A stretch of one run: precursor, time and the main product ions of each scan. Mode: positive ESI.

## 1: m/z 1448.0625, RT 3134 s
big peaks (> 50 %)	915.6038, 717.5593, 732.7458
mid-size peaks (10–50 %)	690.4034, 1430.9384, 732.1041, 758.5972, 775.7768, 759.5103, 746.6062

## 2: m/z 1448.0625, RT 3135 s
big peaks (> 50 %)	690.6215, 1430.3568
mid-size peaks (10–50 %)	758.5626, 899.8907, 496.4353, 782.6271, 1265.0088, 706.7720, 688.5751, 849.7474

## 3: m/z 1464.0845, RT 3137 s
big peaks (> 50 %)	758.5534, 706.5513, 732.5613
mid-size peaks (10–50 %)	759.5616, 772.6338, 941.7035, 720.5634, 942.7152
small peaks (≤ 10 %)	705.6842, 746.6432

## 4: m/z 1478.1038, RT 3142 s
big peaks (> 50 %)	759.5806, 721.5800, 760.5681, 720.5953, 758.5858
mid-size peaks (10–50 %)	722.5746, 735.6766, 773.7148, 1421.0330
small peaks (≤ 10 %)	774.7222

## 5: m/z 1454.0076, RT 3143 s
big peaks (> 50 %)	1409.0115, 759.6355, 1436.9547, 721.5143, 733.6545, 764.4843
mid-size peaks (10–50 %)	734.5610, 696.4611, 758.5916, 1437.9675

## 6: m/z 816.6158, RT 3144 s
big peaks (> 50 %)	631.5903, 758.5751
mid-size peaks (10–50 %)	675.5598
small peaks (≤ 10 %)	630.6603, 183.9827, 756.6122, 798.6415, 629.6171, 757.5725

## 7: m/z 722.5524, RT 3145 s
big peaks (> 50 %)	184.0376
mid-size peaks (10–50 %)	185.0125, 598.5400, 186.0751
small peaks (≤ 10 %)	362.2916, 704.6073

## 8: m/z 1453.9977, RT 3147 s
big peaks (> 50 %)	733.6581, 721.6038, 758.6377, 720.7294, 722.6371, 734.5753, 1407.9869, 732.6665
mid-size peaks (10–50 %)	1436.0275, 696.4868

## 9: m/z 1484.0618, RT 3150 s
big peaks (> 50 %)	1465.9508, 808.6123, 762.7259, 1424.8423, 725.6609, 760.7238, 723.5696, 676.3812, 726.5058, 763.5632

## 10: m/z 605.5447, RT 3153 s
big peaks (> 50 %)	605.5424, 265.1654
mid-size peaks (10–50 %)	267.2275, 247.1925
small peaks (≤ 10 %)	321.3005, 531.5781, 249.2979, 135.1324, 149.0197, 153.1178

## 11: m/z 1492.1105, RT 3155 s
big peaks (> 50 %)	759.6017, 733.5781, 734.6012, 758.6197, 760.6052, 732.5978
mid-size peaks (10–50 %)	773.6058, 747.6694
small peaks (≤ 10 %)	1433.0378, 746.6716

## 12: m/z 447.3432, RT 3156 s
big peaks (> 50 %)	289.2117, 141.0285
mid-size peaks (10–50 %)	307.1440, 99.1010
small peaks (≤ 10 %)	431.1494, 149.0060, 429.2908

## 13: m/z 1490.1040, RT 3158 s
big peaks (> 50 %)	759.6253, 732.5616, 758.5643, 733.6027
mid-size peaks (10–50 %)	773.6504, 746.6382, 747.6527, 772.5615
small peaks (≤ 10 %)	1432.0828, 942.6649

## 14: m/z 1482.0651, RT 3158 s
big peaks (> 50 %)	184.0719
mid-size peaks (10–50 %)	185.0757, 186.0764
small peaks (≤ 10 %)	124.9993, 98.9832, 1233.4171

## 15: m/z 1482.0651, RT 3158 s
big peaks (> 50 %)	761.6575, 760.6532, 722.6526, 721.6848, 723.5557, 724.5993, 759.6233
mid-size peaks (10–50 %)	758.7391, 720.5482, 736.6525

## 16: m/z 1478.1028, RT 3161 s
big peaks (> 50 %)	758.5607, 720.5548
mid-size peaks (10–50 %)	772.5728, 734.6067
small peaks (≤ 10 %)	1419.0167, 903.6283, 941.6239, 721.2706, 759.4363

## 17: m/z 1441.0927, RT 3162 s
big peaks (> 50 %)	721.6573, 722.5793, 720.6998
mid-size peaks (10–50 %)	735.6949, 736.6190
small peaks (≤ 10 %)	904.6842, 1382.8694, 734.6416, 905.6465, 903.9381

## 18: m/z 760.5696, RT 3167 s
big peaks (> 50 %)	184.0075
mid-size peaks (10–50 %)	185.0256, 186.0092

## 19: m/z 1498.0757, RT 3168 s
big peaks (> 50 %)	808.6395, 690.5787
mid-size peaks (10–50 %)	822.7783, 758.6804, 740.6643, 766.6116, 704.5889
small peaks (≤ 10 %)	1439.0898, 732.6545, 991.7184

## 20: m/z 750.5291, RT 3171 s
big peaks (> 50 %)	389.2599, 390.2514, 388.2686
mid-size peaks (10–50 %)	732.6627, 362.3437, 609.5500, 361.2807, 363.2801
small peaks (≤ 10 %)	184.0265, 391.3208

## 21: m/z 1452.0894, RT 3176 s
big peaks (> 50 %)	732.5416, 720.5720
mid-size peaks (10–50 %)	734.6831, 746.5541
small peaks (≤ 10 %)	903.6915, 1392.9834, 915.6150, 721.4357, 817.8116, 733.4128

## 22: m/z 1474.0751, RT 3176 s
big peaks (> 50 %)	784.7244, 690.7367, 754.6257
mid-size peaks (10–50 %)	783.7070, 716.6234, 758.6037, 742.2343, 720.5916, 782.7130, 768.5136

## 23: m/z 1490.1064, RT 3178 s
big peaks (> 50 %)	758.5607, 732.5619
mid-size peaks (10–50 %)	772.5748, 746.5716
small peaks (≤ 10 %)	915.6934, 941.6273, 1430.9427, 759.4637

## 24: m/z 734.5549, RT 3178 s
big peaks (> 50 %)	184.0028
mid-size peaks (10–50 %)	184.9796, 185.9810
small peaks (≤ 10 %)	350.2524

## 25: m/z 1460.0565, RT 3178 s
big peaks (> 50 %)	758.6471, 941.7074
mid-size peaks (10–50 %)	703.6284, 702.6926, 885.4176, 741.6229, 720.4567
small peaks (≤ 10 %)	784.6968, 811.6454, 774.6948

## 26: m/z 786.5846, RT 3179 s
big peaks (> 50 %)	184.0086
mid-size peaks (10–50 %)	185.0182, 185.9910
small peaks (≤ 10 %)	743.4817, 645.4817

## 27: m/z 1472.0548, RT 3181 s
big peaks (> 50 %)	782.6674
mid-size peaks (10–50 %)	690.5586, 796.6265, 732.7067, 714.5864
small peaks (≤ 10 %)	758.6056, 1412.9094, 704.6659, 766.7589, 872.9457

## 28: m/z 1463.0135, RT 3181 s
big peaks (> 50 %)	705.6753, 758.6462, 759.6442, 941.6499, 704.6289
mid-size peaks (10–50 %)	942.7039, 760.4893, 943.6239, 772.7405, 742.3878

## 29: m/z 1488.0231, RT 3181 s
big peaks (> 50 %)	782.5969, 758.5561, 730.5911, 706.6371
mid-size peaks (10–50 %)	768.6900, 756.6259, 767.8657, 1429.0562, 704.6549, 748.7027

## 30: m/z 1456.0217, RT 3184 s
big peaks (> 50 %)	882.6394, 600.7451, 575.6766, 740.8560, 717.4246, 1439.1512, 741.7159
mid-size peaks (10–50 %)	772.5812, 599.5230, 721.6323

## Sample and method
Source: Mus musculus
Preparation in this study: Modified Folch chloroform-methanol-water extraction; lipid layer in methanol; nanoUPLC HSS T3 column, 90 min gradient; Velos Orbitrap, HCD and CID, positive mode.
Strain: C57BL/6J
Method: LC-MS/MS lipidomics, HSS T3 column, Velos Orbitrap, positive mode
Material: lung
Dataset: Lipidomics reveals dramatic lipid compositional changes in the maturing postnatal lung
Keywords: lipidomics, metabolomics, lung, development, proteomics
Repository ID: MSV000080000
